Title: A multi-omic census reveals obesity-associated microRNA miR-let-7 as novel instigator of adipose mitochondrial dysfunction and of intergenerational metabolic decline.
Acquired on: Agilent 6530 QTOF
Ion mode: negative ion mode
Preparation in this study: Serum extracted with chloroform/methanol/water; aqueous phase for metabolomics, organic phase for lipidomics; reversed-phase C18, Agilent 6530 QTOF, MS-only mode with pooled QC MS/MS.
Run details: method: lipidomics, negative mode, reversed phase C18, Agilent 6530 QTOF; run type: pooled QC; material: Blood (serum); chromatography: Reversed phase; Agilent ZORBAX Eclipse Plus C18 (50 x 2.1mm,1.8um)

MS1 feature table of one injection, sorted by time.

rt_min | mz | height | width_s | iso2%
4.80 | 583.391 | 1.4e3 | 6 | -
4.80 | 455.016 | 1.3e3 | 7 | -
4.80 | 449.009 | 1.3e3 | 5 | -
4.80 | 219.010 | 1.3e3 | 8 | -
4.80 | 156.033 | 1.3e3 | 6 | -
4.80 | 296.099 | 1.3e3 | 4 | -
4.80 | 875.568 | 1.1e3 | 9 | -
4.81 | 373.015 | 3.1e3 | 11 | -
4.81 | 325.188 | 3.0e3 | 7 | -
4.81 | 482.153 | 3.0e3 | 9 | -
4.81 | 387.222 | 3.0e3 | 5 | -
4.81 | 763.591 | 2.5e3 | 4 | -
4.81 | 539.002 | 2.5e3 | 8 | -
4.81 | 300.013 | 2.4e3 | 10 | -
4.81 | 365.268 | 2.0e3 | 32 | -
4.81 | 176.059 | 1.9e3 | 7 | -
4.81 | 483.145 | 1.9e3 | 7 | -
4.81 | 365.037 | 1.8e3 | 8 | -
4.81 | 118.973 | 1.8e3 | 6 | -
4.81 | 146.983 | 1.6e3 | 6 | -
4.81 | 888.897 | 1.6e3 | 4 | -
4.81 | 367.007 | 1.5e3 | 3 | -
4.81 | 242.069 | 1.4e3 | 6 | -
4.81 | 321.217 | 1.4e3 | 7 | -
4.81 | 417.335 | 1.4e3 | 9 | -
4.81 | 134.050 | 1.4e3 | 13 | -
4.81 | 884.567 | 1.3e3 | 6 | -
4.81 | 820.554 | 1.3e3 | 6 | -
4.81 | 320.236 | 1.2e3 | 4 | -
4.81 | 386.137 | 1.2e3 | 8 | -
4.81 | 361.238 | 1.1e3 | 6 | -
4.81 | 104.035 | 1.1e3 | 5 | -
4.82 | 557.459 | 2.6e3 | 22 | -
4.82 | 161.049 | 1.9e3 | 7 | -
4.82 | 466.313 | 1.7e3 | 21 | -
4.82 | 101.937 | 1.7e3 | 10 | -
4.82 | 401.238 | 1.7e3 | 8 | -
4.82 | 297.151 | 1.7e3 | 7 | -
4.82 | 363.327 | 1.7e3 | 7 | -
4.82 | 389.288 | 1.6e3 | 3 | -
4.82 | 447.041 | 1.6e3 | 8 | -
4.82 | 359.008 | 1.5e3 | 3 | -
4.82 | 361.132 | 1.5e3 | 7 | -
4.82 | 220.087 | 1.4e3 | 13 | -
4.82 | 795.534 | 1.4e3 | 5 | -
4.82 | 221.007 | 1.3e3 | 9 | -
4.82 | 187.024 | 1.3e3 | 6 | -
4.82 | 157.088 | 1.1e3 | 20 | -
4.82 | 276.997 | 3.0e3 | 9 | -
4.82 | 209.009 | 2.1e3 | 21 | -
4.82 | 1051.575 | 1.2e3 | 8 | -
4.82 | 821.547 | 1.2e3 | 7 | -
4.82 | 473.284 | 1.1e3 | 14 | -
4.83 | 223.145 | 1.7e3 | 3 | -
4.83 | 128.039 | 1.7e3 | 8 | -
4.83 | 253.147 | 1.3e3 | 9 | -
4.84 | 325.314 | 2.0e3 | 17 | -
4.84 | 321.006 | 1.3e3 | 3 | -
4.84 | 794.537 | 1.1e3 | 6 | -
4.84 | 589.376 | 1.1e3 | 8 | -
4.86 | 389.294 | 2.0e3 | 15 | -
4.86 | 850.561 | 1.8e3 | 10 | -
4.86 | 1002.568 | 1.4e3 | 14 | -
4.86 | 672.525 | 1.2e3 | 5 | -
4.86 | 359.003 | 1.1e3 | 2 | -
4.86 | 467.309 | 1.1e3 | 22 | -
4.87 | 475.215 | 2.0e3 | 20 | -
4.87 | 253.142 | 1.2e3 | 3 | -
4.87 | 431.182 | 1.2e3 | 14 | -
4.87 | 760.492 | 2.8e3 | 5 | -
4.87 | 224.033 | 2.7e3 | 6 | -
4.87 | 826.561 | 2.2e3 | 10 | 34
4.88 | 225.009 | 3.1e3 | 13 | -
4.88 | 224.029 | 3.0e3 | 14 | -
4.88 | 269.095 | 2.2e3 | 5 | -
4.88 | 352.218 | 2.1e3 | 25 | -
4.88 | 288.020 | 1.4e3 | 8 | -
4.88 | 1034.329 | 1.2e3 | 3 | -
4.89 | 826.565 | 2.9e3 | 3 | -
4.89 | 1086.582 | 1.5e3 | 8 | -
4.90 | 954.567 | 2.2e3 | 8 | 34
4.90 | 1036.563 | 1.6e3 | 6 | -
4.91 | 575.434 | 1.4e3 | 7 | -
4.91 | 998.564 | 1.1e3 | 10 | -
4.91 | 1080.564 | 1.1e3 | 7 | -
4.92 | 1004.580 | 3.1e3 | 9 | -
4.92 | 288.016 | 1.3e3 | 4 | -
4.92 | 235.135 | 1.2e3 | 12 | -
4.93 | 761.569 | 2.6e3 | 7 | -
4.93 | 994.578 | 1.4e3 | 8 | -
4.93 | 875.558 | 1.2e3 | 9 | -
4.93 | 221.008 | 1.2e3 | 4 | -
4.93 | 321.009 | 1.1e3 | 4 | -
4.94 | 227.205 | 2.4e3 | 25 | -
4.94 | 285.186 | 1.8e3 | 15 | -
4.94 | 767.542 | 1.1e3 | 5 | -
4.95 | 758.799 | 2.0e3 | 5 | -
4.95 | 780.563 | 1.8e3 | 7 | -
4.95 | 353.215 | 1.3e3 | 4 | -
4.96 | 895.570 | 1.5e3 | 6 | -
4.97 | 891.582 | 1.4e3 | 14 | -
4.97 | 1111.589 | 1.3e3 | 6 | -
4.98 | 871.573 | 1.9e3 | 7 | -
4.98 | 1052.580 | 1.5e3 | 8 | -
4.98 | 138.023 | 1.2e3 | 25 | -
4.98 | 321.004 | 1.1e3 | 7 | -
4.99 | 101.024 | 1.4e3 | 4 | -
4.99 | 1022.563 | 1.2e3 | 5 | -
5.01 | 1110.584 | 1.5e3 | 8 | -
5.01 | 579.410 | 1.2e3 | 21 | -
5.01 | 571.512 | 1.1e3 | 7 | -
5.01 | 195.087 | 1.5e3 | 6 | -
5.01 | 254.224 | 1.4e3 | 19 | -
5.02 | 538.486 | 1.3e3 | 10 | -
5.03 | 225.062 | 1.9e3 | 5 | -
5.03 | 439.381 | 1.8e3 | 20 | -
5.03 | 283.040 | 1.7e3 | 4 | -
5.03 | 353.210 | 1.5e3 | 13 | -
5.03 | 221.013 | 1.1e3 | 8 | -
5.04 | 305.219 | 2.6e3 | 9 | -
5.04 | 570.511 | 2.5e3 | 6 | -
5.04 | 852.575 | 2.0e3 | 10 | 34
5.04 | 240.062 | 1.1e3 | 4 | -
5.04 | 726.939 | 1.1e3 | 4 | -
5.05 | 1062.583 | 2.5e3 | 4 | -
5.05 | 1056.567 | 2.2e3 | 6 | -
5.05 | 340.131 | 1.8e3 | 5 | -
5.05 | 165.044 | 1.4e3 | 6 | -
5.05 | 1144.584 | 1.3e3 | 3 | -
5.05 | 297.248 | 1.1e3 | 8 | -
5.06 | 1138.570 | 1.7e3 | 4 | -
5.06 | 761.591 | 1.6e3 | 9 | -
5.06 | 288.018 | 1.4e3 | 3 | -
5.06 | 159.981 | 1.3e3 | 3 | -
5.06 | 874.550 | 1.2e3 | 3 | -
5.06 | 718.486 | 1.1e3 | 6 | -
5.06 | 568.496 | 1.4e3 | 8 | -
5.06 | 727.439 | 1.2e3 | 3 | -
5.07 | 210.041 | 1.3e3 | 8 | -
5.07 | 1480.887 | 1.2e3 | 9 | -
5.07 | 1034.334 | 1.1e3 | 6 | -
5.08 | 283.033 | 2.6e3 | 5 | -
5.08 | 736.501 | 1.6e3 | 7 | -
5.09 | 309.185 | 1.7e3 | 14 | -
5.09 | 203.034 | 1.5e3 | 2 | -
5.09 | 694.481 | 1.3e3 | 3 | -
5.09 | 200.059 | 1.1e3 | 7 | -
5.10 | 760.493 | 2.5e3 | 7 | -
5.10 | 1656.132 | 1.9e3 | 6 | 68
5.10 | 156.032 | 1.3e3 | 22 | -
5.11 | 449.153 | 1.6e3 | 11 | -
5.11 | 720.497 | 1.1e3 | 5 | -
5.11 | 830.578 | 1.2e3 | 14 | -
5.11 | 1481.889 | 1.1e3 | 7 | -
5.12 | 810.512 | 2.8e3 | 6 | -
5.12 | 877.599 | 2.2e3 | 8 | -
5.12 | 764.518 | 1.3e3 | 8 | -
5.12 | 832.576 | 1.3e3 | 8 | -
5.12 | 831.583 | 1.2e3 | 8 | -
5.13 | 236.976 | 1.8e3 | 12 | -
5.14 | 878.589 | 1.1e3 | 7 | -
5.15 | 176.060 | 1.4e3 | 23 | -
5.16 | 850.563 | 2.7e3 | 8 | -
5.16 | 232.980 | 1.2e3 | 13 | -
5.16 | 221.016 | 1.1e3 | 3 | -
5.16 | 1670.130 | 1.1e3 | 5 | 81
5.17 | 564.345 | 1.2e3 | 12 | -
5.18 | 135.033 | 2.1e3 | 15 | -
5.18 | 449.152 | 1.3e3 | 10 | -
5.19 | 851.564 | 1.5e3 | 8 | -
5.19 | 778.544 | 1.4e3 | 10 | -
5.20 | 203.032 | 1.4e3 | 12 | -
5.20 | 1022.563 | 1.3e3 | 11 | -
5.21 | 421.333 | 1.8e3 | 9 | -
5.22 | 998.567 | 2.4e3 | 8 | -
5.23 | 1028.581 | 1.6e3 | 8 | -
5.25 | 1004.580 | 3.1e3 | 7 | -
5.25 | 219.009 | 1.4e3 | 29 | -
5.25 | 1080.566 | 1.1e3 | 8 | -
5.26 | 212.101 | 1.6e3 | 25 | -
5.27 | 872.597 | 1.8e3 | 14 | -
5.28 | 655.531 | 2.7e3 | 8 | -
5.28 | 594.512 | 1.7e3 | 7 | -
5.28 | 1626.160 | 1.3e3 | 20 | -
5.29 | 447.347 | 2.3e3 | 7 | -
5.29 | 475.218 | 1.4e3 | 7 | -
5.29 | 221.018 | 1.2e3 | 7 | -
5.30 | 353.342 | 1.4e3 | 4 | -
5.30 | 579.402 | 1.3e3 | 7 | -
5.30 | 656.539 | 1.2e3 | 6 | -
5.30 | 253.145 | 1.1e3 | 8 | -
5.30 | 795.584 | 1.1e3 | 8 | -
5.32 | 577.449 | 1.8e3 | 9 | -
5.32 | 309.183 | 1.6e3 | 13 | -
5.32 | 221.012 | 1.2e3 | 6 | -
5.32 | 1034.333 | 1.1e3 | 4 | -
5.34 | 950.596 | 2.1e3 | 3 | -
5.34 | 920.572 | 1.7e3 | 4 | -
5.34 | 1031.601 | 1.4e3 | 10 | -
5.34 | 225.013 | 1.4e3 | 5 | -
5.34 | 852.583 | 1.1e3 | 6 | -
5.35 | 896.574 | 2.2e3 | 17 | -
5.35 | 101.005 | 1.9e3 | 6 | -
5.35 | 297.089 | 1.3e3 | 7 | -
5.35 | 746.549 | 1.1e3 | 5 | -
5.35 | 720.504 | 1.5e3 | 6 | -
5.36 | 742.571 | 2.0e3 | 5 | -
5.36 | 1650.158 | 1.3e3 | 11 | 62
5.36 | 644.546 | 1.1e3 | 7 | -
5.37 | 1030.596 | 2.7e3 | 9 | -
5.37 | 732.499 | 2.6e3 | 7 | -
5.37 | 657.546 | 2.2e3 | 7 | -
5.37 | 285.184 | 1.7e3 | 32 | -
5.37 | 288.018 | 1.5e3 | 4 | -
5.38 | 745.530 | 2.1e3 | 5 | -
5.38 | 389.293 | 1.9e3 | 26 | -
5.38 | 171.137 | 1.8e3 | 31 | -
5.38 | 566.454 | 1.6e3 | 9 | -
5.38 | 1024.578 | 1.4e3 | 9 | -
5.38 | 897.579 | 1.2e3 | 11 | -
5.39 | 195.089 | 1.4e3 | 10 | -
5.39 | 927.597 | 1.2e3 | 6 | -
5.40 | 1088.598 | 1.5e3 | 9 | -
5.40 | 253.034 | 1.4e3 | 11 | -
5.40 | 1008.568 | 1.3e3 | 5 | -
5.40 | 1082.580 | 1.3e3 | 13 | -
5.40 | 1000.580 | 2.0e3 | 12 | -
5.40 | 353.214 | 1.6e3 | 12 | -
5.41 | 241.220 | 1.7e3 | 9 | -
5.41 | 223.145 | 1.4e3 | 5 | -
5.41 | 770.536 | 1.2e3 | 4 | -
5.42 | 469.031 | 1.7e3 | 8 | -
5.42 | 288.012 | 1.4e3 | 6 | -
5.42 | 913.596 | 1.1e3 | 8 | -
5.43 | 291.011 | 1.9e3 | 15 | -
5.43 | 225.009 | 1.9e3 | 9 | -
5.43 | 203.034 | 1.4e3 | 14 | -
5.43 | 276.996 | 1.1e3 | 9 | -
5.44 | 224.030 | 2.5e3 | 13 | -
5.44 | 734.514 | 1.8e3 | 9 | -
5.44 | 294.186 | 1.4e3 | 5 | -
5.44 | 353.210 | 1.3e3 | 4 | -
5.44 | 209.007 | 1.2e3 | 19 | -
5.44 | 422.131 | 1.1e3 | 5 | -
5.45 | 912.594 | 1.8e3 | 7 | -
5.45 | 157.087 | 1.3e3 | 20 | -
5.45 | 466.312 | 1.4e3 | 4 | -
5.46 | 292.026 | 1.7e3 | 5 | -
5.46 | 815.630 | 1.7e3 | 5 | -
5.46 | 1602.161 | 1.5e3 | 6 | 48
5.47 | 800.583 | 1.3e3 | 8 | -
5.48 | 210.045 | 1.1e3 | 7 | -
5.49 | 823.537 | 2.1e3 | 7 | -
5.49 | 770.519 | 1.7e3 | 6 | -
5.49 | 916.594 | 1.4e3 | 5 | -
5.49 | 353.217 | 1.2e3 | 3 | -
5.49 | 746.534 | 2.2e3 | 12 | -
5.49 | 1660.165 | 1.6e3 | 8 | 48
5.49 | 219.009 | 1.2e3 | 20 | -
5.51 | 236.974 | 1.4e3 | 3 | -
5.52 | 283.035 | 2.3e3 | 22 | -
5.52 | 217.126 | 2.0e3 | 13 | -
5.53 | 879.603 | 2.5e3 | 11 | -
5.53 | 297.091 | 1.2e3 | 5 | -
5.54 | 155.005 | 2.8e3 | 27 | -
5.54 | 802.595 | 2.1e3 | 10 | -
5.54 | 791.538 | 1.3e3 | 8 | -
5.54 | 803.608 | 1.2e3 | 12 | -
5.54 | 977.584 | 2.3e3 | 10 | -
5.54 | 796.547 | 1.6e3 | 13 | -
5.54 | 886.574 | 1.2e3 | 10 | -
5.54 | 983.016 | 1.1e3 | 25 | -
5.55 | 767.535 | 2.3e3 | 7 | -
5.55 | 876.553 | 1.6e3 | 9 | -
5.55 | 916.593 | 1.4e3 | 6 | -
5.56 | 212.104 | 1.3e3 | 3 | -
5.57 | 374.996 | 1.8e3 | 56 | -
5.57 | 1065.606 | 1.5e3 | 9 | -
5.58 | 292.039 | 1.3e3 | 3 | -
5.58 | 796.558 | 1.1e3 | 8 | -
5.58 | 156.033 | 1.1e3 | 5 | -
5.59 | 841.604 | 2.8e3 | 8 | -
5.59 | 314.083 | 1.2e3 | 6 | -
5.59 | 1064.600 | 2.6e3 | 10 | -
5.59 | 1058.583 | 2.0e3 | 14 | -
5.59 | 1140.587 | 1.5e3 | 10 | -
5.59 | 221.007 | 1.5e3 | 3 | -
5.60 | 309.182 | 1.5e3 | 3 | -
5.61 | 217.126 | 1.8e3 | 4 | -
5.61 | 908.599 | 1.5e3 | 6 | 38
5.61 | 165.044 | 1.4e3 | 6 | -
5.61 | 554.518 | 1.2e3 | 11 | -
5.61 | 575.434 | 1.1e3 | 6 | -
5.62 | 306.030 | 2.7e3 | 12 | -
5.62 | 1146.600 | 1.3e3 | 7 | -
5.62 | 871.604 | 1.1e3 | 4 | -
5.63 | 856.604 | 2.6e3 | 17 | -
5.63 | 223.145 | 1.8e3 | 9 | -
5.63 | 113.074 | 1.8e3 | 12 | -
5.63 | 475.216 | 1.7e3 | 3 | -
5.63 | 353.213 | 1.3e3 | 9 | -
5.63 | 314.086 | 1.1e3 | 4 | -
5.64 | 285.188 | 1.8e3 | 6 | -
5.64 | 121.035 | 1.8e3 | 37 | -
5.64 | 551.035 | 1.3e3 | 8 | -
5.64 | 563.468 | 1.2e3 | 6 | -
5.64 | 453.397 | 2.5e3 | 19 | -
5.64 | 373.015 | 2.0e3 | 8 | -
5.64 | 248.964 | 1.9e3 | 16 | -
5.64 | 422.135 | 1.8e3 | 10 | -
5.64 | 545.018 | 1.8e3 | 9 | -
5.64 | 627.020 | 1.2e3 | 7 | -
5.65 | 253.037 | 1.9e3 | 7 | -
5.65 | 159.980 | 1.2e3 | 12 | -
5.65 | 105.021 | 1.2e3 | 46 | -
5.66 | 151.003 | 1.7e3 | 10 | -
5.66 | 499.174 | 1.3e3 | 9 | -
5.66 | 857.610 | 1.3e3 | 12 | -
5.66 | 539.002 | 1.1e3 | 14 | -
5.67 | 341.114 | 2.2e3 | 10 | -
5.67 | 269.251 | 1.6e3 | 19 | -
5.67 | 430.160 | 1.1e3 | 8 | -
5.68 | 389.293 | 2.0e3 | 86 | -
5.68 | 269.098 | 1.9e3 | 6 | -
5.68 | 209.009 | 1.8e3 | 14 | -
5.68 | 780.524 | 1.4e3 | 7 | -
5.68 | 202.036 | 1.3e3 | 22 | -
5.69 | 910.525 | 2.5e3 | 5 | -
5.69 | 1482.902 | 2.1e3 | 6 | 43
5.69 | 276.997 | 2.0e3 | 8 | -
5.69 | 780.517 | 1.8e3 | 8 | -
5.69 | 253.035 | 1.7e3 | 7 | -
5.69 | 335.038 | 1.7e3 | 11 | -
5.69 | 992.528 | 1.5e3 | 6 | -
5.69 | 880.602 | 1.3e3 | 14 | -
5.69 | 456.998 | 1.3e3 | 19 | -
5.69 | 353.210 | 1.3e3 | 9 | -
5.69 | 113.104 | 1.2e3 | 7 | -
5.69 | 321.008 | 1.1e3 | 5 | -
5.69 | 224.029 | 3.1e3 | 18 | -
5.69 | 717.529 | 2.8e3 | 8 | -
5.69 | 265.151 | 2.0e3 | 13 | -
5.69 | 798.529 | 1.6e3 | 7 | -
5.69 | 359.005 | 1.2e3 | 8 | -
5.70 | 225.010 | 2.4e3 | 3 | -
5.70 | 155.031 | 1.3e3 | 6 | -
5.71 | 886.528 | 1.5e3 | 4 | -
5.72 | 1090.616 | 2.4e3 | 7 | -
5.72 | 752.527 | 2.1e3 | 3 | -
5.72 | 650.499 | 1.6e3 | 7 | -
5.72 | 1166.598 | 1.4e3 | 7 | -
5.72 | 1172.613 | 1.2e3 | 6 | -
5.73 | 778.594 | 2.0e3 | 7 | -
5.73 | 217.126 | 1.9e3 | 3 | -
5.73 | 283.037 | 1.9e3 | 6 | -
5.73 | 788.622 | 1.4e3 | 10 | -
5.73 | 876.613 | 2.4e3 | 9 | -
5.73 | 1084.598 | 2.1e3 | 7 | -
5.73 | 572.483 | 1.6e3 | 6 | -
5.74 | 582.512 | 1.5e3 | 7 | -
5.74 | 269.092 | 1.5e3 | 4 | -
5.75 | 186.042 | 1.5e3 | 10 | -
5.76 | 821.574 | 2.0e3 | 8 | -
5.76 | 806.533 | 1.8e3 | 6 | -
5.77 | 751.540 | 1.6e3 | 8 | -
5.78 | 822.567 | 1.7e3 | 15 | -
5.78 | 740.523 | 1.5e3 | 6 | -
5.78 | 639.568 | 1.4e3 | 11 | -
5.79 | 904.629 | 3.0e3 | 5 | -
5.79 | 653.470 | 2.2e3 | 7 | -
5.80 | 155.006 | 2.4e3 | 18 | -
5.80 | 135.033 | 1.5e3 | 15 | -
5.80 | 1633.203 | 1.4e3 | 6 | -
5.81 | 104.037 | 1.1e3 | 14 | -
5.82 | 236.976 | 1.4e3 | 13 | -
5.83 | 234.979 | 3.1e3 | 12 | -
5.83 | 449.153 | 1.2e3 | 36 | -
5.83 | 128.038 | 1.1e3 | 40 | -
5.83 | 644.531 | 2.8e3 | 7 | -
5.83 | 752.598 | 2.0e3 | 12 | -
5.83 | 812.624 | 1.4e3 | 11 | 42
5.83 | 365.269 | 1.3e3 | 13 | -
5.84 | 292.036 | 1.9e3 | 6 | -
5.84 | 186.043 | 1.6e3 | 12 | -
5.85 | 855.582 | 2.2e3 | 5 | -
5.86 | 297.088 | 1.1e3 | 15 | -
5.86 | 217.168 | 1.1e3 | 5 | -
5.87 | 1678.194 | 2.9e3 | 8 | 68
5.88 | 353.215 | 1.3e3 | 17 | -
5.88 | 1027.600 | 1.9e3 | 9 | -
5.89 | 156.031 | 1.1e3 | 13 | -
5.90 | 511.353 | 1.8e3 | 81 | -
5.90 | 221.014 | 1.2e3 | 5 | -
5.92 | 1026.596 | 2.9e3 | 9 | -
5.92 | 547.439 | 2.9e3 | 6 | -
5.92 | 283.034 | 2.2e3 | 16 | -
5.92 | 1647.983 | 1.2e3 | 7 | -
5.92 | 873.610 | 1.1e3 | 8 | -
5.93 | 212.102 | 1.6e3 | 20 | -
5.93 | 309.185 | 1.6e3 | 9 | -
